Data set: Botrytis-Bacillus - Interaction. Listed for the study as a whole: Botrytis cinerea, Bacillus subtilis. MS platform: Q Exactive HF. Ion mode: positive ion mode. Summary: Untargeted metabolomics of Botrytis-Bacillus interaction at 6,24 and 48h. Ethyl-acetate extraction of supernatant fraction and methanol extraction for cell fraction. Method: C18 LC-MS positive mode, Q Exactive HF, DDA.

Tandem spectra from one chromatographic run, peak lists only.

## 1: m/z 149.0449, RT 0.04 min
73.0473=35
75.0267=25
79.9492=7
82.0741=8
91.0579=100
93.0373=46
115.9702=24
116.9661=13
121.0289=44
121.0373=8
138.9860=14
149.0448=39

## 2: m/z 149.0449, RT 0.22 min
65.0393=12
73.0474=46
75.0266=17
79.9490=11
91.0579=100
93.0370=44
115.9703=22
116.9667=17
121.0288=32
149.0444=55

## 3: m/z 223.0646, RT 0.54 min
58.9259=32
69.0343=30
73.0475=60
79.0549=50
81.0342=62
91.0578=93
95.0496=41
105.0696=33
109.0289=93
121.0648=46
135.0444=48
149.0598=100
159.0435=35
163.0390=96
177.0543=97
193.0494=64
195.0651=41
205.0495=67
207.0332=52
209.0113=78

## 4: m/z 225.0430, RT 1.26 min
73.9005=5
84.0444=6
84.0809=10
86.0966=14
127.0389=15
134.9277=5
137.0236=6
137.0600=9
151.0751=10
153.8237=6
179.0700=8
197.1284=7
206.9765=7
207.0644=13
225.0423=100

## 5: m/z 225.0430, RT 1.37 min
72.0811=8
81.0337=6
86.0971=7
98.0603=9
100.1121=6
126.0546=8
137.0596=8
157.9995=9
179.0708=18
197.0997=8
207.0646=7
225.0427=100

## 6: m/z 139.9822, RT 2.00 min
59.0554=2
63.0763=2
67.0548=4
69.0705=4
70.0376=2
80.9455=22
84.0814=3
94.0656=5
95.0495=2
98.9558=7
102.9876=2
112.0761=6
116.9661=100
139.9822=48

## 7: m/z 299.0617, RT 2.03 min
81.0337=4
91.0576=4
109.0287=8
185.0712=3
211.0859=6
223.0867=27
249.1019=10
266.9989=4
267.1125=100
277.8775=3
283.0273=15
285.0280=8
286.2914=4
299.0618=74

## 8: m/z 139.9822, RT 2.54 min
54.9477=3
74.0968=6
76.8757=3
80.9455=24
94.0648=4
98.9558=6
106.9492=3
116.9660=100
139.9822=51

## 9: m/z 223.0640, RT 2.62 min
57.0706=14
82.0222=9
91.0575=30
120.0811=14
121.0840=16
167.0886=10
177.0542=19
177.0731=14
205.0502=19
207.0321=16
209.0108=14
223.0613=100

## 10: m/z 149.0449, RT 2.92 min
58.9157=11
73.0473=53
75.0266=28
91.0579=100
93.0373=63
93.0704=21
115.9699=25
121.0288=68
121.0383=13
138.9861=16
149.0450=59

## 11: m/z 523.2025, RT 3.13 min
62.9824=81
81.9850=3
95.0495=3
111.9726=3
205.9940=3
208.0084=37
240.0495=5
258.0605=8
284.0867=100
411.8450=3

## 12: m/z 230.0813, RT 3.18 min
129.0701=11
156.0808=100
184.0757=59
212.0706=33
230.0809=3

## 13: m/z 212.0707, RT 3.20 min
128.0619=2
129.0701=17
156.0808=100
184.0758=33
212.0706=11

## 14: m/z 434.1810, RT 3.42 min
57.0706=15
74.0971=100
109.0291=5
376.9809=5

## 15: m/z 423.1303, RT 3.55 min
74.0967=4
206.0833=6
241.1538=5
263.0813=100
281.0926=45
309.0865=56
405.1167=10
406.1037=7
423.1296=10

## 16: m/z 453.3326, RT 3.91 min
51.0086=4
58.0660=13
81.0705=7
87.0448=4
208.1335=6
214.1077=12
223.2671=9
250.8875=4
256.9136=5
270.2060=40
382.1630=5
393.1778=10
453.3319=100

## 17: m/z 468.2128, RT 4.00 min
86.0967=5
138.0529=19
212.0680=11
240.0632=10
251.1383=8
258.0728=20
325.1504=6
348.1620=5
371.1571=45
429.9654=4
458.0363=4
468.2092=100

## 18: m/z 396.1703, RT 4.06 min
56.0160=3
67.8977=3
90.0775=3
218.1745=7
218.2005=23
234.1146=8
247.1096=12
248.1182=5
259.1103=20
260.1186=23
261.1250=13
287.1053=13
303.3209=6
350.1683=20
352.1797=29
366.3199=5
396.1707=100

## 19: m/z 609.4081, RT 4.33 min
65.0077=3
104.9379=3
166.1027=3
215.0898=7
229.7960=4
256.2619=3
320.3200=3
354.1888=18
410.2874=34
480.2927=9
576.3917=7
577.3854=6
609.4081=100

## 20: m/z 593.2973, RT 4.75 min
70.0658=100
86.0969=29
120.0806=3
263.1390=42

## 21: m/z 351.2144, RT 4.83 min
63.0820=5
176.1063=12
210.0909=10
323.1741=11
351.2142=100

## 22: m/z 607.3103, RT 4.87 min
105.0412=5
219.2396=35
284.0887=13
351.1667=14
396.0972=5
397.1738=34
494.2258=83
607.3100=100

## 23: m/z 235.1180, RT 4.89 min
57.0705=1
133.0650=3
137.0086=3
151.0241=12
153.0034=10
155.0190=47
156.9984=14
165.0397=2
169.0347=90
171.0139=100
172.9933=10
178.0347=1
179.0554=7
181.0348=5
183.0504=28
185.0298=6
192.0502=1
194.0301=1
197.0660=83
199.0452=46
207.0866=6
209.0661=2
211.0815=4
220.0812=1
225.0972=73
227.0765=29
235.1179=1

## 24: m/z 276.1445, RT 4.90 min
58.0130=1
65.9755=1
137.0088=1
151.0242=4
153.0037=4
155.0191=23
156.9979=5
169.0347=38
171.0139=48
172.9930=6
179.0555=4
181.0348=3
183.0503=23
185.0293=5
197.0660=59
199.0453=39
199.0664=2
207.0865=7
209.0655=2
211.0815=6
218.9285=8
225.0971=100
227.0765=39
235.1177=4
253.1284=98
276.1471=1

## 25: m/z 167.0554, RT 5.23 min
57.9234=39
79.0549=34
95.0493=100
125.1066=38
167.0549=80

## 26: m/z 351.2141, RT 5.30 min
65.0272=6
83.9722=6
138.8931=6
145.1730=5
333.2020=16
351.2138=100

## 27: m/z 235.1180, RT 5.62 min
57.0706=14
95.0858=3
137.0083=4
151.0244=11
153.0030=9
155.0191=40
156.9982=9
165.0369=3
169.0347=73
171.0140=100
172.9933=10
179.0559=6
179.1067=9
181.0348=7
183.0502=22
185.0293=5
197.0661=70
199.0453=40
207.0864=4
211.0807=5
220.0780=3
225.0971=63
227.0765=22

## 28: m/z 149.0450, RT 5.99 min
65.0394=26
73.0474=35
75.0269=25
91.0580=65
92.9865=13
93.0368=27
93.0709=16
107.0862=16
121.0287=100
121.0377=18
149.0456=41

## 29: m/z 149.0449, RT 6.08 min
65.0390=36
73.0471=35
75.0266=25
91.0579=83
93.0366=31
121.0284=100
121.0381=30
149.0443=37

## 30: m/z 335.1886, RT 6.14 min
197.0113=28
198.9904=12
210.9907=6
211.0270=49
213.0066=38
214.9864=26
216.9993=5
225.0428=64
227.0221=98
229.0013=100
231.0162=4
232.9949=13
239.0579=48
241.0382=43
247.0124=23
248.9929=7
253.0754=20
255.0535=60
257.0325=68
267.0897=81
269.0694=11
275.0427=14
275.3141=4
281.1060=26
283.0844=92
285.0629=16
295.1208=14
303.0731=5
309.1368=38
311.1137=12
335.1889=64

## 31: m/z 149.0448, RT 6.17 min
51.9225=28
56.0392=28
57.8990=28
65.0390=48
73.0474=39
75.0266=42
91.0574=85
115.0528=27
121.0285=100
121.0387=38

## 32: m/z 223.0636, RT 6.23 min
97.1461=17
119.7060=15
160.1480=17
219.6015=100
223.0634=38

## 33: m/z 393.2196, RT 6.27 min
69.0701=2
70.9585=3
72.9378=3
90.9483=2
94.0831=2
109.1014=4
130.9793=3
144.9948=2
146.1159=2
165.0360=3
173.0262=2
179.0523=3
243.0702=2
257.0841=2
271.1002=2
305.1181=5
307.1353=24
309.1503=32
311.1649=12
325.1451=10
327.1616=25
329.1772=100
347.1880=53
350.1734=2
352.1914=5

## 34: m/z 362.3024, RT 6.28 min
51.0064=3
52.0685=4
57.0706=28
174.0310=5
218.0126=38
250.0626=100
303.2983=4
303.3344=8
306.1252=68
362.3019=23

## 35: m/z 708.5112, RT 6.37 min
55.0285=4
57.0706=20
103.0247=4
133.0652=5
201.0821=4
215.8271=4
303.3371=7
327.0770=26
383.1416=42
439.2027=63
495.2657=100
551.3271=63
607.3898=42
663.4515=7

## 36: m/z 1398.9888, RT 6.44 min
213.8869=5
303.3169=23
327.0768=13
383.1414=33
415.1648=6
439.2023=64
495.2662=100
551.3303=41
607.3901=43
663.4484=33
735.2425=5

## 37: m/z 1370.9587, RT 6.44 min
134.9893=2
266.0947=1
303.3396=3
327.0779=15
328.0805=4
383.0840=2
383.1400=37
384.1428=11
439.2027=65
440.2057=26
495.1803=3
495.2654=100
495.3271=2
496.2688=50
551.3279=47
552.3321=31
607.3907=46
608.3947=33
663.4529=28
664.4554=26
1354.9299=2

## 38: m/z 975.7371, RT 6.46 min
99.9220=2
104.9546=3
106.9577=3
147.1174=5
217.8486=3
240.0324=3
318.3713=3
545.3215=8
601.3842=19
657.4473=18
675.4610=5
713.5099=3
975.7387=100

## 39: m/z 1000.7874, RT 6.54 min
250.2355=2
327.0784=18
333.6937=2
383.1414=29
388.7457=2
439.2032=60
467.0300=2
495.1826=3
495.2656=100
527.7112=2
551.2377=4
551.3278=52
607.3895=30
663.4490=7

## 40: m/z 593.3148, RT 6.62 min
217.8294=11
217.8554=43
303.3287=10
551.2676=19
593.3150=100
